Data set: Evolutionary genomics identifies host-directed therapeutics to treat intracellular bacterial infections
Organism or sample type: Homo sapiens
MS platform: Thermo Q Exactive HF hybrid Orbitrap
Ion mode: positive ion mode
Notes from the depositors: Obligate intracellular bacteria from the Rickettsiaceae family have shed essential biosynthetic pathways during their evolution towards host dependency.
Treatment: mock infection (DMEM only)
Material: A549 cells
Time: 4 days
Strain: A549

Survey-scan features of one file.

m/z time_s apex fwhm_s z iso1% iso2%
826.628 421 8.4e5 3 - - -
313.274 422 9.9e6 6 1 23 -
650.572 422 3.0e6 6 1 44 -
791.565 422 9.2e5 12 - - -
361.274 422 2.6e6 5 1 31 -
615.566 422 2.2e6 6 1 13 -
1257.095 422 1.3e6 4 1 91 -
647.552 422 8.5e5 5 - - -
1212.034 423 7.9e6 5 1 89 34
824.616 423 4.6e6 5 1 56 -
680.481 423 4.4e6 18 - - -
1207.080 423 3.6e6 3 1 85 50
1262.050 423 3.3e6 4 1 86 -
537.536 423 3.1e6 25 - - -
1183.796 423 1.8e6 6 - - -
898.654 423 1.5e6 13 - - -
747.610 423 1.1e6 2 - - -
692.523 423 9.9e5 14 - - -
795.438 423 8.8e5 4 - - -
688.588 423 7.7e6 7 1 52 -
633.486 423 4.5e6 6 1 44 13
683.502 423 4.0e6 5 1 53 22
632.598 423 1.5e6 5 1 42 -
745.595 423 1.2e6 12 - - -
697.653 423 1.1e6 6 - - -
868.602 423 1.0e6 3 - - -
1122.785 423 9.6e5 7 - - -
341.305 424 1.0e7 5 1 25 -
645.545 424 7.4e6 5 1 43 -
595.530 424 3.7e6 5 1 37 -
690.602 424 3.1e6 5 1 50 -
746.666 424 1.6e6 5 1 57 -
646.613 424 1.3e6 5 - - -
627.535 424 1.3e6 5 1 51 -
287.237 424 9.8e5 5 - - -
1182.793 424 2.0e6 13 - - -
1170.024 424 1.7e6 7 1 75 -
1233.094 424 1.6e6 4 1 101 38
1288.067 424 1.3e6 4 1 95 56
367.321 424 1.0e6 5 - - -
1238.050 424 4.5e6 5 1 94 35
676.588 424 4.1e6 6 1 46 -
891.664 424 1.4e6 9 - - -
636.593 424 1.1e6 5 1 43 -
1165.069 424 9.6e5 5 1 68 -
837.683 425 4.7e6 5 - - -
838.673 425 3.0e6 7 - - -
744.591 425 2.4e6 14 - - -
848.663 425 2.4e6 5 1 71 -
806.606 425 1.3e6 6 1 71 -
864.687 425 9.4e5 5 - - -
808.664 425 7.9e6 5 1 45 -
748.585 425 5.3e6 5 1 45 -
552.572 425 5.1e6 5 1 36 9
664.458 425 2.3e6 17 1 30 -
681.484 425 2.2e6 20 - - -
714.604 425 1.5e6 6 - - -
666.567 425 1.4e6 3 1 40 -
538.539 425 1.2e6 19 - - -
1197.042 425 1.2e6 5 - - -
603.535 426 8.3e6 6 1 49 13
579.535 426 6.6e6 6 1 37 9
791.692 426 5.6e6 6 - - -
553.520 426 4.6e6 4 1 26 -
596.562 426 4.1e6 7 1 42 -
621.545 426 3.3e6 6 1 31 -
311.258 426 2.8e6 5 1 25 13
575.501 426 2.1e6 5 1 52 -
561.525 426 1.8e6 5 1 34 -
535.509 426 1.8e6 4 1 39 -
570.546 426 1.1e6 10 - - -
300.145 426 1.3e6 10 - - -
722.667 426 1.2e6 9 1 71 -
644.561 426 1.2e6 6 - - -
391.284 426 1.1e6 20 1 27 -
659.502 427 4.0e6 8 1 39 16
1264.062 427 2.5e6 8 1 85 42
1196.040 427 1.6e6 6 - - -
715.607 427 1.0e6 6 1 34 -
792.668 427 3.4e6 6 - - -
1222.053 427 9.7e5 6 1 108 42
825.657 427 2.3e6 6 - - -
1496.957 427 1.1e6 6 1 87 58
766.581 427 1.0e6 33 - - -
1513.984 427 8.9e5 6 1 88 50
601.517 428 2.2e6 6 - - -
634.614 428 1.9e6 5 1 47 -
725.397 428 1.1e6 5 1 37 -
602.588 428 2.3e6 6 1 43 -
793.674 428 2.3e6 6 1 28 -
236.168 428 8.8e5 16 - - -
620.598 429 7.3e6 11 1 43 13
832.664 429 7.2e6 6 1 51 18
786.673 429 2.4e6 6 - - -
630.615 429 1.4e6 12 - - -
642.580 429 1.4e6 6 1 44 -
594.582 429 5.3e6 6 1 44 11
576.572 429 1.9e6 6 1 52 -
766.655 430 1.8e6 6 1 54 -
578.588 430 2.6e6 5 1 48 15
770.606 430 1.4e6 11 - - -
365.305 430 1.2e6 6 - - -
794.608 430 8.9e5 7 1 65 -
806.649 431 3.0e6 6 1 55 -
604.603 431 1.1e6 5 1 47 -
824.617 431 9.9e6 5 1 47 -
774.638 431 5.3e6 6 1 49 -
876.687 431 4.6e6 5 1 56 -
849.684 431 2.7e6 4 - - -
655.566 431 2.6e6 5 1 58 10
808.622 431 2.1e6 6 1 63 25
1293.878 431 2.0e6 4 1 60 -
842.718 431 1.8e6 6 1 20 -
677.547 431 1.4e6 6 1 49 -
902.699 431 8.8e5 5 1 55 -
830.663 432 5.6e6 8 1 47 -
1153.802 432 2.5e6 5 1 44 -
822.598 432 1.0e6 7 1 37 -
859.731 432 8.4e5 4 - - -
672.593 432 7.1e6 5 1 46 19
301.790 432 1.3e6 8 - - -
846.674 433 9.9e6 5 1 59 12
826.631 433 4.7e6 11 - - -
1152.799 433 3.5e6 5 - - -
704.667 433 2.7e6 5 1 54 16
836.701 433 1.4e6 4 1 55 -
698.608 433 1.2e6 5 1 56 -
876.646 433 9.4e5 5 1 64 -
539.560 433 8.5e5 5 - - -
628.603 433 9.3e6 5 1 46 -
823.668 433 9.0e6 5 1 48 -
646.578 433 8.0e6 5 1 39 12
650.572 433 4.9e6 5 1 51 13
629.551 433 3.7e6 6 1 51 -
733.719 433 3.0e6 6 1 62 17
747.734 433 2.6e6 5 1 54 17
668.596 434 6.9e6 6 1 41 10
822.635 434 2.2e6 6 - - -
858.682 434 8.9e5 9 - - -
538.558 434 1.6e6 6 - - -
861.643 434 1.2e6 5 - - -
690.651 434 9.1e5 5 - - -
651.533 435 2.0e6 5 1 48 18
655.528 435 1.7e6 5 1 43 13
857.677 436 4.0e6 9 - - -
860.640 436 1.7e6 11 - - -
848.651 436 1.4e6 5 1 57 -
785.626 436 1.8e6 6 - - -
650.608 436 1.9e6 5 1 48 -
858.712 436 1.6e6 6 1 39 -
626.572 436 1.2e6 5 1 39 -
856.679 437 8.7e6 8 - - -
801.655 437 8.3e6 3 - - -
920.711 437 4.3e6 8 1 65 21
798.635 437 2.5e6 6 - - -
857.718 437 1.3e6 4 - - -
688.588 439 8.4e6 5 1 49 -
765.578 439 3.5e6 38 - - -
693.544 439 2.3e6 5 1 51 -
634.613 439 1.2e6 5 1 45 -
799.640 439 1.1e6 5 - - -
750.559 439 5.8e6 39 - - -
782.606 439 4.5e6 5 1 51 -
836.659 439 3.9e6 6 1 52 -
796.666 439 3.8e6 5 1 52 -
882.695 439 3.4e6 8 1 62 16
850.668 439 3.3e6 10 1 59 -
1162.819 439 1.0e6 5 1 73 29
301.788 439 8.9e5 4 - - -
670.577 440 1.2e6 4 1 33 -
622.578 440 1.0e6 5 - - -
860.722 440 4.3e6 6 1 50 15
886.737 440 1.1e6 5 1 44 -
652.624 440 8.9e5 8 1 48 -
529.462 441 5.4e6 4 1 37 9
808.622 441 1.8e6 6 1 54 -
846.706 441 8.7e5 5 1 48 -
834.640 441 8.7e5 5 - - -
824.649 441 8.2e6 6 1 54 -
666.567 441 6.6e6 4 1 41 -
1136.803 441 6.4e6 5 1 65 30
301.793 441 9.7e5 4 - - -
671.522 442 1.2e6 4 - - -
615.581 442 1.1e6 5 1 41 -
694.598 442 1.1e6 4 1 59 -
473.399 442 1.1e6 5 1 42 -
694.719 442 7.3e6 6 1 54 14
628.603 442 4.4e6 5 1 53 -
668.597 442 4.2e6 5 1 53 12
878.700 442 3.4e6 8 1 55 -
638.656 442 2.2e6 10 1 47 12
733.718 442 2.1e6 6 1 71 -
666.688 442 1.9e6 25 1 44 14
1158.785 442 1.9e6 6 1 69 25
704.667 442 1.7e6 6 1 58 -
1153.830 442 1.5e6 5 1 71 30
651.652 442 1.5e6 5 - - -
990.745 442 9.9e5 6 1 60 -
424.363 442 9.2e5 28 1 32 -
680.703 443 7.9e6 5 1 47 14
853.686 443 7.0e6 18 - - -
747.734 443 1.8e6 6 1 56 -
363.289 443 1.0e6 6 1 29 -
693.622 443 9.6e5 5 - - -
1074.773 443 8.6e5 10 - - -
786.682 444 1.0e6 5 1 55 -
643.528 444 3.5e6 5 1 40 11
685.517 444 2.2e6 6 1 49 16
341.305 444 1.6e6 6 1 22 -
844.652 444 1.4e6 4 1 60 -
671.550 444 1.4e6 6 - - -
624.641 444 1.3e6 30 1 43 -
748.682 444 1.3e6 6 1 63 -
647.564 444 1.2e6 6 - - -
692.617 445 1.8e6 6 - - -
695.559 446 2.1e6 6 1 55 13
732.591 446 8.6e5 5 1 44 -
944.711 446 1.4e6 7 1 62 -
652.673 446 1.4e6 35 - - -
650.606 446 1.1e6 6 1 38 -
946.724 446 9.5e5 8 - - -
677.548 447 4.1e6 4 1 47 13
666.639 447 2.2e6 5 1 44 -
848.689 447 2.1e6 6 1 52 -
780.590 447 1.6e6 4 1 46 -
652.588 447 1.5e6 9 - - -
693.523 447 8.6e5 5 1 48 -
634.614 447 7.1e6 4 1 48 12
655.566 447 3.9e6 5 1 45 -
616.604 447 2.4e6 4 1 44 22
820.664 447 2.1e6 3 1 58 -
686.606 447 2.0e6 4 1 52 -
656.596 447 1.8e6 4 1 37 -
772.659 447 1.1e6 7 1 59 -
721.718 447 1.1e6 4 1 57 -
857.716 447 1.0e6 7 - - -
863.698 448 7.3e6 4 1 57 15
803.703 448 5.4e6 4 1 60 17
665.627 448 2.9e6 5 - - -
631.566 448 2.3e6 5 1 43 -
653.548 448 1.7e6 4 1 38 -
608.598 448 1.5e6 5 1 50 -
660.591 448 1.1e6 3 1 43 -
692.667 448 8.7e5 4 - - -
894.694 448 6.7e6 5 1 58 -
648.593 448 4.8e6 4 1 49 -
901.673 449 1.6e6 9 - - -
798.682 450 6.6e6 6 1 63 16
638.608 450 5.2e6 5 1 51 17
827.703 450 4.4e6 5 - - -
620.598 450 3.1e6 11 1 44 -
902.730 450 2.3e6 5 1 53 -
790.665 450 1.2e6 5 - - -
899.766 450 8.5e5 3 - - -
830.708 450 3.4e6 4 1 54 -
1573.299 450 2.9e6 3 1 88 54
874.755 450 2.6e6 5 - - -
814.631 450 1.8e6 12 - - -
817.025 450 1.5e6 2 - - -
784.622 451 9.5e6 10 1 58 -
900.667 451 2.7e6 9 - - -
809.628 451 1.3e6 5 - - -
1234.039 451 1.1e6 4 2 106 -
816.776 451 2.9e6 7 - - -
818.663 452 9.4e6 6 1 49 -
873.753 452 4.2e6 6 - - -
974.749 452 3.4e6 6 1 56 -
808.621 452 2.7e6 5 - - -
1245.529 452 8.5e5 6 2 143 -
817.018 452 3.3e6 3 1 58 -
814.360 452 3.2e6 3 - - -
853.652 452 2.4e6 7 1 56 -
809.234 452 1.1e6 7 - - -
301.796 453 3.4e6 5 - - -
815.293 453 3.3e6 4 - - -
814.369 453 3.0e6 3 - - -
817.067 453 1.2e6 3 - - -
816.071 453 1.2e6 4 - - -
690.603 453 8.7e6 8 1 55 -
815.327 453 1.2e6 6 - - -
875.657 453 7.7e6 7 - - -
817.797 453 1.4e6 5 - - -
1484.234 454 5.3e6 5 1 82 48
840.688 454 4.1e6 6 - - -
928.748 454 3.7e6 5 1 54 -
786.636 454 2.9e6 10 - - -
814.672 454 2.4e6 7 - - -
880.715 454 1.7e6 16 - - -
341.305 454 1.0e7 5 1 21 -
301.790 454 3.1e6 5 - - -
692.614 454 2.2e6 4 - - -
748.682 454 1.6e6 3 1 51 -
954.766 454 9.0e5 3 - - -
892.676 455 4.9e6 4 1 68 -
647.561 455 4.1e6 4 1 40 -
685.518 455 4.0e6 3 1 40 -
876.656 455 2.4e6 11 - - -
363.289 455 2.2e6 6 1 39 -
866.660 455 2.2e6 10 1 59 -
918.691 455 1.6e6 4 - - -
1316.096 455 1.1e6 2 1 92 -
289.253 455 1.1e6 6 - - -
904.715 455 9.5e5 4 1 73 -
920.711 455 1.1e7 6 1 66 -
854.701 455 8.7e6 21 1 53 20
760.621 455 6.3e6 6 1 47 -
716.619 455 2.7e6 6 1 43 -
1224.071 455 1.9e6 2 1 120 -
787.640 455 1.7e6 9 - - -
946.725 455 1.3e6 8 1 87 -
660.630 455 1.3e6 7 - - -
879.704 455 1.1e6 6 - - -
789.619 455 9.7e5 5 - - -
646.613 456 7.2e6 5 1 48 -
634.614 456 3.6e6 5 1 48 -
790.668 456 2.5e6 5 1 48 -
881.720 456 9.4e5 13 - - -
902.667 456 8.6e5 6 - - -
686.606 456 1.6e6 4 1 62 -
1132.045 456 3.6e6 4 1 74 36
572.562 456 2.0e6 4 1 46 -
766.657 456 1.7e6 5 1 44 -
1127.089 456 1.7e6 4 1 71 -
577.517 457 1.1e7 4 1 41 7
537.523 457 6.4e6 4 1 44 8
548.504 457 3.5e6 7 - - -
313.274 457 9.9e6 4 1 24 -
1158.060 457 6.3e6 4 1 81 32
930.816 457 1.1e6 5 - - -
563.540 458 1.1e7 5 1 44 7
1179.121 458 2.9e6 4 1 62 29
1153.105 458 2.6e6 4 1 75 39
742.636 458 1.3e6 6 1 57 -
652.588 458 1.2e6 5 1 40 -
792.673 458 9.7e5 7 1 63 -
637.597 458 9.6e5 4 - - -
236.168 458 8.9e5 15 - - -
666.639 458 5.7e6 5 1 47 12
852.645 458 2.2e6 6 - - -
300.145 458 1.2e6 15 - - -
1174.054 458 8.6e5 2 1 58 -
648.629 459 9.4e6 6 1 44 11
1184.076 459 4.6e6 5 1 87 37
895.698 459 1.6e6 6 - - -
264.269 459 1.3e6 6 - - -
915.798 459 1.3e6 6 1 58 -
684.650 459 1.2e6 5 1 56 -
1150.814 459 8.9e5 5 1 73 -
826.632 459 2.0e6 6 1 62 -
929.813 459 1.6e6 6 - - -
846.718 459 1.5e6 3 1 32 -
301.789 459 1.3e6 2 - - -
674.609 460 5.4e6 5 1 45 15
657.582 460 2.3e6 4 1 53 -
636.593 460 1.6e6 4 - - -
619.567 460 1.1e6 5 1 40 -
614.572 460 5.6e6 4 1 44 11
607.566 460 4.2e6 6 1 42 10
624.593 460 3.4e6 5 1 48 20
1200.071 460 2.1e6 4 1 85 35
648.594 460 1.3e6 8 - - -
780.627 460 1.3e6 5 1 55 -
589.556 460 1.3e6 6 1 54 -
619.528 460 4.0e6 5 1 41 8
1210.091 460 1.0e6 5 1 91 40
629.549 461 2.4e6 6 1 44 -
679.564 461 1.3e6 5 1 59 -
811.642 461 1.1e6 13 - - -
1226.087 461 3.2e6 4 1 81 42
922.723 461 2.7e6 13 - - -
1242.081 461 1.0e6 3 1 84 37
660.629 462 1.2e6 7 - - -
724.681 462 1.2e6 5 1 55 -
678.604 463 9.8e6 5 1 46 14
667.607 463 8.0e6 10 1 26 8
671.560 463 6.7e6 11 1 47 12
683.559 463 3.9e6 4 1 43 11
339.289 463 3.7e6 7 1 21 -
1268.096 463 2.4e6 4 1 84 44
605.551 463 2.3e6 5 1 40 -
661.517 463 2.0e6 5 1 48 17
1252.100 463 1.9e6 4 1 79 -
367.321 463 1.3e6 9 1 22 -
1294.106 463 1.3e6 4 1 107 47
647.459 464 3.3e6 6 1 50 13
860.696 464 3.5e6 5 1 51 18
646.614 464 2.5e6 5 - - -
844.733 464 1.7e6 6 1 25 -
631.567 464 1.5e6 9 - - -
1293.163 465 2.4e6 3 1 74 -
687.534 465 9.1e5 7 - - -
838.714 465 9.4e6 5 1 51 16
850.628 465 8.8e5 4 1 51 -
664.624 466 6.8e6 5 1 44 -
706.682 466 6.1e6 6 1 45 13
764.575 466 5.9e6 156 1 56 -
1318.234 466 2.7e6 5 - - -
580.603 466 2.6e6 5 1 46 10
693.689 466 1.5e6 6 - - -
692.667 466 1.5e6 6 - - -
